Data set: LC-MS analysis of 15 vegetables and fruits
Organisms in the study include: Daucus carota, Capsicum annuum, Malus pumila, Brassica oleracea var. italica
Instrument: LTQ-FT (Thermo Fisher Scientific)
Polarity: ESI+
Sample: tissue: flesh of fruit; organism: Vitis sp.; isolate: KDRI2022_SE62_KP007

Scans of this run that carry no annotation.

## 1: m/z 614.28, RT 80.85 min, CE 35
250.61 33
257.12 32
279.08 27
287.18 31
309.34 79
323.29 31
384.25 60
410.73 44
434.32 29
439.44 41
441.29 53
447.42 39
469.20 89
551.07 38
555.37 68
567.63 100
568.54 46
578.17 41
595.67 94
596.48 46
597.18 65
597.81 27

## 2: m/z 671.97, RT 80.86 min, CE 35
269.17 13
281.36 10
312.05 30
325.16 16
329.39 18
344.00 18
369.15 12
370.53 14
393.54 13
395.40 23
397.43 14
409.27 12
441.38 13
443.12 14
455.53 13
498.58 11
525.66 16
565.14 17
625.49 9
635.63 17
653.48 100
654.40 35

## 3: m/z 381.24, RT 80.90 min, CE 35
122.94 1
179.14 1
195.11 2
208.97 2
220.87 1
263.17 2
267.24 2
290.52 2
293.20 1
308.34 2
321.14 2
323.17 3
335.37 2
345.45 1
351.39 1
363.26 100
364.22 3

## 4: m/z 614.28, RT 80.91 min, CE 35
226.08 29
269.50 47
289.23 69
293.43 34
307.70 46
309.11 39
323.18 38
340.64 100
359.73 37
381.24 33
387.66 32
411.41 37
470.14 77
473.32 31
484.29 44
535.80 34
565.26 34
567.63 57
578.85 53
581.88 31
596.01 99
597.33 82

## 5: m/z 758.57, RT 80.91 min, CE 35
252.83 15
298.12 13
383.42 43
396.24 25
424.59 14
427.26 12
429.05 16
472.79 24
481.53 37
484.40 28
597.08 20
628.73 56
657.28 63
670.17 18
687.61 14
701.62 34
728.64 15
730.18 18
731.38 16
739.64 29
740.30 100
758.82 23

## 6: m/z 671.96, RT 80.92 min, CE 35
226.90 19
239.25 31
333.38 27
381.15 17
387.38 39
405.26 16
419.12 32
437.32 16
458.99 21
461.60 17
501.23 19
534.47 29
585.65 22
605.73 21
611.63 17
613.75 21
618.84 39
625.50 39
635.29 28
653.39 100
654.94 69
659.42 25

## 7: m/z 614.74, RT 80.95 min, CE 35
227.09 24
323.23 49
331.44 31
341.53 23
355.25 22
391.22 25
403.21 23
441.25 34
456.42 28
493.48 37
497.06 60
528.48 38
529.23 31
538.61 29
557.35 24
564.99 21
568.32 27
581.59 35
582.56 40
595.87 100
596.55 97
597.51 68

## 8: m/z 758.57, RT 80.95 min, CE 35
224.84 30
301.01 28
358.22 100
395.39 27
426.29 31
477.50 35
488.33 41
531.62 34
557.59 46
625.30 29
646.25 64
673.99 64
677.75 66
686.95 35
699.70 77
705.00 38
710.87 54
715.55 40
723.50 42
739.74 74
740.65 54
741.30 38

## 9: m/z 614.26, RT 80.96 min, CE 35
223.05 29
305.54 28
325.38 45
371.36 45
412.32 32
417.08 33
424.09 28
427.36 35
448.29 49
471.48 30
483.22 69
487.52 42
515.45 51
540.16 42
541.27 36
554.40 41
567.48 34
571.40 36
572.56 44
578.58 27
595.69 99
596.58 100

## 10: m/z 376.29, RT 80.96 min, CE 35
135.98 10
139.18 15
188.32 10
195.06 9
222.41 12
254.67 10
266.83 7
285.63 8
287.16 10
295.19 8
316.38 9
318.30 17
327.29 32
329.88 7
331.57 14
334.92 11
339.96 11
341.17 23
345.52 12
358.25 100
359.27 28
367.14 20

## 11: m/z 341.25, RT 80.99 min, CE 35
108.99 1
122.94 1
134.94 1
139.90 1
145.02 1
247.16 2
307.22 6
325.19 100

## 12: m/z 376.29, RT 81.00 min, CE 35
185.74 15
186.96 14
221.10 12
225.06 8
252.17 12
271.28 14
282.74 13
300.49 11
313.30 18
318.49 15
319.40 8
327.39 23
330.61 15
331.26 28
332.41 16
335.08 8
339.88 26
341.23 87
355.22 15
358.43 100
359.21 63
367.89 14

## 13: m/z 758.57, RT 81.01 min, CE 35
223.19 48
329.41 21
346.67 26
395.44 40
397.12 28
441.10 23
448.90 35
478.38 44
494.15 19
497.96 33
525.24 19
568.21 45
579.27 42
606.92 36
615.13 29
628.44 23
644.23 37
653.47 44
703.66 18
712.16 40
714.47 64
740.47 100

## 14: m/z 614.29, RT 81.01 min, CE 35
279.47 13
281.26 22
307.55 18
328.52 18
343.20 13
353.06 19
426.41 15
464.12 16
484.05 16
487.55 15
509.26 13
552.73 16
556.66 12
565.04 16
568.22 21
572.41 20
578.65 12
579.65 15
586.45 12
595.58 100
596.60 49
597.51 28

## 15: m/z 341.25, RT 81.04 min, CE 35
109.02 1
139.81 1
247.21 2
307.26 9
325.20 100

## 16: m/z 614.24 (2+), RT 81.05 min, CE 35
313.00 29
335.39 22
397.47 22
405.10 30
410.84 24
498.16 33
508.61 21
511.35 28
518.67 51
524.67 48
553.62 35
554.44 22
555.28 59
567.89 21
579.24 34
581.60 46
583.05 46
595.58 100
596.51 65
614.53 36
718.39 35
863.45 30

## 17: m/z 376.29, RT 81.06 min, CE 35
112.95 7
173.09 8
192.18 13
193.29 13
234.38 15
239.20 23
250.55 27
257.93 7
275.98 8
287.14 15
288.07 12
291.13 10
327.43 38
331.30 13
335.21 23
339.15 10
341.19 58
345.32 27
358.25 82
359.13 100
367.15 7
370.04 7

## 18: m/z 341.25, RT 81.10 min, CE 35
123.04 1
158.99 1
185.03 2
247.16 2
307.15 8
324.34 5
325.24 100

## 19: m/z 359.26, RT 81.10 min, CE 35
122.88 2
136.03 2
151.12 2
211.06 3
233.24 2
244.99 3
247.18 6
251.17 12
265.25 9
271.19 3
283.37 2
285.38 3
299.24 2
315.09 5
323.18 7
323.91 2
327.40 2
328.33 2
339.19 4
340.67 20
341.29 100
350.47 3

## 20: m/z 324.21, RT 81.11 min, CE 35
212.08 4
268.15 100
306.18 1

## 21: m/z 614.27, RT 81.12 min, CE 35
206.10 21
239.22 16
293.12 13
325.41 15
329.29 13
419.54 19
429.44 14
442.17 17
463.29 28
511.39 10
523.70 10
535.13 25
536.93 21
539.17 18
555.25 23
557.68 12
568.25 16
572.38 19
575.67 12
578.10 20
586.38 17
596.49 100

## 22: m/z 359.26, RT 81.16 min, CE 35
122.90 3
134.87 2
150.96 3
210.90 4
233.31 2
247.09 5
251.23 21
255.24 3
265.30 15
269.06 3
271.19 5
285.16 2
289.43 4
295.25 3
299.12 3
314.52 3
315.25 3
323.41 6
337.27 2
340.69 20
341.35 100
350.21 7

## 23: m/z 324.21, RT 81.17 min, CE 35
212.07 3
268.16 100

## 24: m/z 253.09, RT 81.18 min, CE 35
109.28 8
128.92 10
150.96 100
151.91 86
158.28 8
162.11 9
175.92 29
178.22 11
180.11 12
194.06 13
196.04 8
197.80 18
200.00 9
206.04 19
212.18 9
213.14 13
218.23 17
225.22 14
226.19 57
235.95 79
237.07 17
239.12 34

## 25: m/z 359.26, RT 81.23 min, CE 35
135.02 2
169.07 2
173.30 1
186.87 2
196.86 2
201.29 1
211.06 3
250.63 2
251.27 11
265.16 7
269.16 2
270.87 4
271.55 2
285.21 5
313.15 2
315.33 2
317.76 2
322.55 2
323.30 8
328.13 2
341.11 100
341.95 3

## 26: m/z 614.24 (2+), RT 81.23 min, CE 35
295.17 31
307.25 40
343.29 30
351.17 33
360.04 22
379.46 46
397.25 27
441.32 24
447.42 45
449.57 33
462.27 37
465.05 25
509.55 24
516.62 42
521.67 26
540.44 28
550.48 33
565.01 58
578.17 60
590.33 38
596.05 100
597.38 33

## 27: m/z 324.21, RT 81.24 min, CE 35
212.10 4
268.16 100
306.20 1

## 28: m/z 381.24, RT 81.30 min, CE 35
165.16 1
167.13 1
211.06 1
223.08 1
237.21 1
248.22 1
291.13 2
293.23 3
298.85 1
307.24 2
308.50 1
309.30 2
319.26 1
321.19 4
323.35 4
335.30 2
337.23 1
340.05 4
345.22 2
363.24 100
364.27 2
372.00 3

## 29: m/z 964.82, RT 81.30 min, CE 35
323.52 90
400.22 42
465.41 33
576.25 16
590.14 76
671.36 48
706.64 58
707.96 75
731.44 41
766.43 75
802.60 46
832.89 100
917.96 86
928.86 82
946.11 34

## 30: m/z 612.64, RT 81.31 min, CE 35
283.18 12
284.43 21
288.95 35
308.60 14
329.44 11
330.50 10
335.38 12
342.78 17
415.20 14
441.89 15
477.74 21
482.23 20
483.31 28
533.57 21
539.28 15
552.84 20
558.94 17
576.34 42
580.27 29
594.16 21
594.83 100
595.62 41

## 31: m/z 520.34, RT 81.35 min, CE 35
183.99 100
502.38 66

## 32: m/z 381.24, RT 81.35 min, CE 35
165.13 1
193.03 2
209.06 1
263.20 2
268.27 2
281.22 1
290.16 1
291.03 2
293.23 2
295.15 2
305.50 2
307.28 2
321.32 2
323.26 4
335.26 2
337.29 1
339.74 1
345.13 3
363.29 100
364.30 2
371.96 2
381.20 2

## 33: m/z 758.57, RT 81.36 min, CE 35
287.26 18
412.31 34
429.04 21
452.50 41
453.67 40
463.03 31
476.11 40
479.41 30
503.13 28
575.65 27
626.49 33
644.97 19
660.48 37
671.07 37
699.87 49
712.04 23
713.73 29
720.59 19
723.20 24
735.66 70
740.24 100
740.86 29

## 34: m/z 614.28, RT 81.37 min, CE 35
240.69 23
295.16 16
336.22 16
392.27 23
409.41 46
410.65 18
422.34 14
425.31 18
435.49 17
436.99 18
469.37 15
525.44 14
548.48 18
555.37 24
576.35 28
578.22 35
580.42 18
581.79 23
582.53 14
595.50 32
596.30 100
597.66 27

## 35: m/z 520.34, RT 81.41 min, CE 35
184.07 100
502.38 57

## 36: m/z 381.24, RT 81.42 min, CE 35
179.04 1
209.17 2
221.07 1
237.10 1
249.30 2
263.15 1
271.19 2
286.71 1
290.82 2
293.09 1
307.38 1
308.50 2
319.34 1
321.16 4
323.24 4
325.08 1
339.88 1
345.12 3
362.25 1
363.24 100
364.14 1
372.29 1

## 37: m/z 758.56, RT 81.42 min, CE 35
248.98 34
320.19 26
364.30 42
407.77 24
432.22 28
459.41 51
477.61 79
502.45 28
503.45 32
577.87 25
606.20 21
610.26 28
616.25 42
618.93 35
642.75 34
658.46 28
660.01 33
684.38 48
702.55 25
712.04 100
722.49 40
723.12 28

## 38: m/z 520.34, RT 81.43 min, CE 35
184.00 100
185.03 28
273.07 1
331.35 1
341.35 2
377.42 1
378.49 1
415.32 1
421.39 1
463.23 1
489.69 1
502.94 16
503.55 85
504.42 2

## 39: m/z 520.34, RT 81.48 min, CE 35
184.00 100
502.42 64

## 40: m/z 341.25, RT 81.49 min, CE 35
108.95 1
123.11 1
139.56 1
158.99 1
185.04 1
247.18 3
282.76 1
296.38 1
297.40 1
307.15 6
325.22 100

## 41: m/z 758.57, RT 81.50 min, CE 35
281.40 22
339.34 15
351.54 20
364.45 23
391.27 41
398.14 23
423.41 17
496.40 45
539.40 21
540.93 30
579.87 21
582.96 16
586.48 27
596.54 34
657.05 32
666.16 42
671.59 29
677.70 28
705.10 27
712.19 29
722.10 86
740.33 100

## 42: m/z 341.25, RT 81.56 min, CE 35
123.09 1
149.01 1
185.15 1
247.30 1
301.18 1
307.25 6
325.21 100

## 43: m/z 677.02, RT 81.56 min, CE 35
192.74 30
251.68 55
265.20 33
340.15 35
341.27 69
359.55 31
386.98 50
443.39 41
463.40 26
476.25 34
530.13 42
588.80 68
591.28 57
616.48 30
617.62 33
627.26 34
633.41 69
641.21 100
642.98 33
658.56 65
659.84 28
676.83 52

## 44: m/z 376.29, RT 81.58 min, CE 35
123.01 8
127.15 11
173.27 10
193.08 16
224.03 15
225.51 12
226.32 9
244.87 12
256.21 8
269.40 9
287.13 11
287.93 15
291.25 10
313.38 11
327.63 14
331.67 28
341.40 61
344.17 8
354.81 12
358.03 50
359.04 100
367.09 11

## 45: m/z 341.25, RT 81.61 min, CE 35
108.96 2
247.27 2
307.28 8
325.21 100

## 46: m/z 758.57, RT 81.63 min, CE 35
220.85 30
255.07 18
351.04 22
382.16 18
416.22 23
456.48 20
502.40 100
505.14 23
510.45 18
586.20 40
612.15 29
619.47 25
625.72 45
655.94 20
694.31 22
697.48 39
700.36 51
712.14 34
713.74 34
722.21 39
736.82 46
740.09 39

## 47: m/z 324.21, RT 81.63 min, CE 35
211.99 4
268.17 100
306.25 1

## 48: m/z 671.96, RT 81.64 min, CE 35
237.20 35
250.90 34
279.93 32
343.43 45
360.37 31
408.39 29
463.42 34
464.16 100
485.30 38
509.19 39
523.24 29
549.72 42
573.29 31
581.40 63
584.22 38
597.43 29
611.32 54
625.68 47
627.63 30
652.01 73
653.53 48
654.50 39

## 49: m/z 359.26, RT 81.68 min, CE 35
120.87 1
122.97 2
134.91 1
165.16 2
168.91 2
183.06 2
190.87 3
209.14 3
211.12 1
247.32 4
251.25 14
264.73 2
265.36 11
271.17 4
281.31 2
285.17 2
295.20 2
313.32 2
323.10 7
338.57 1
341.16 100
341.95 2

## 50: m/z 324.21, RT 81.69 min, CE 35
212.14 3
268.15 100
306.22 2

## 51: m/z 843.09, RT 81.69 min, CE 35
314.97 100
367.24 53
424.34 75
433.50 39
441.07 42
483.19 50
491.33 32
492.04 41
502.59 40
509.45 43
517.48 66
583.71 49
612.28 47
679.50 79
727.06 35
746.30 37
764.91 78
778.48 34
781.71 38
784.13 46
803.93 57
825.28 80

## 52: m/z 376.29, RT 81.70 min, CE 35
137.12 4
141.09 7
167.40 4
181.15 5
224.21 4
226.13 100
241.18 7
255.97 4
262.22 4
286.29 12
316.29 5
318.33 5
327.27 8
341.11 32
341.77 4
344.90 15
348.20 10
349.07 19
358.40 32
359.21 44
367.23 10
367.89 6

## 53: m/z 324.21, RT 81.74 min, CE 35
212.01 4
268.13 100
306.07 2

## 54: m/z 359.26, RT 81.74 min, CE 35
121.05 2
122.95 4
147.26 1
183.00 2
191.08 2
227.00 2
238.07 2
239.14 2
247.34 2
251.18 12
255.11 2
265.25 6
271.05 5
279.19 2
285.24 2
299.15 2
314.47 2
315.31 3
323.22 4
341.16 100
342.35 2
359.28 2

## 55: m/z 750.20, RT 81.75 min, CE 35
277.31 55
279.41 49
383.15 24
416.81 23
431.40 31
447.39 44
455.09 29
495.05 23
505.46 48
541.38 23
545.38 60
547.85 30
561.43 31
575.36 34
592.61 49
617.44 64
641.99 25
661.84 36
674.26 100
675.28 30
731.56 76
732.30 41

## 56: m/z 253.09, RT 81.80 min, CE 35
102.94 7
122.83 5
125.04 5
128.98 9
149.01 3
150.97 100
152.05 9
155.04 5
159.25 3
167.08 5
167.86 3
168.97 3
177.05 3
185.34 3
197.13 7
211.16 4
223.28 5
225.05 14
232.03 4
235.13 28
238.10 17
253.06 44

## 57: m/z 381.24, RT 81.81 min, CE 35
187.16 1
195.18 1
209.13 1
223.21 1
236.94 1
265.22 2
291.01 2
293.33 4
307.44 2
321.07 5
323.33 4
335.20 2
339.68 2
345.39 2
363.24 100
364.32 5
381.12 2

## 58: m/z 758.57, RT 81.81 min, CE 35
251.01 21
365.16 18
417.99 26
427.46 22
467.40 22
480.43 21
482.25 35
502.52 24
511.12 20
529.34 25
540.58 31
561.54 25
614.18 23
658.63 22
687.43 41
719.06 18
722.46 29
734.93 37
740.40 100
741.15 40
748.77 32
758.47 28

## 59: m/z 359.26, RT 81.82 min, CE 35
132.98 2
150.97 1
163.03 2
181.27 2
197.06 1
206.77 2
211.26 1
215.06 2
225.25 1
247.16 5
251.01 18
251.66 3
265.32 7
271.10 4
273.15 2
285.25 2
304.79 3
315.28 6
323.20 6
336.78 3
341.14 100
343.32 2

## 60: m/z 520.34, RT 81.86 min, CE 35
184.00 100
502.41 64
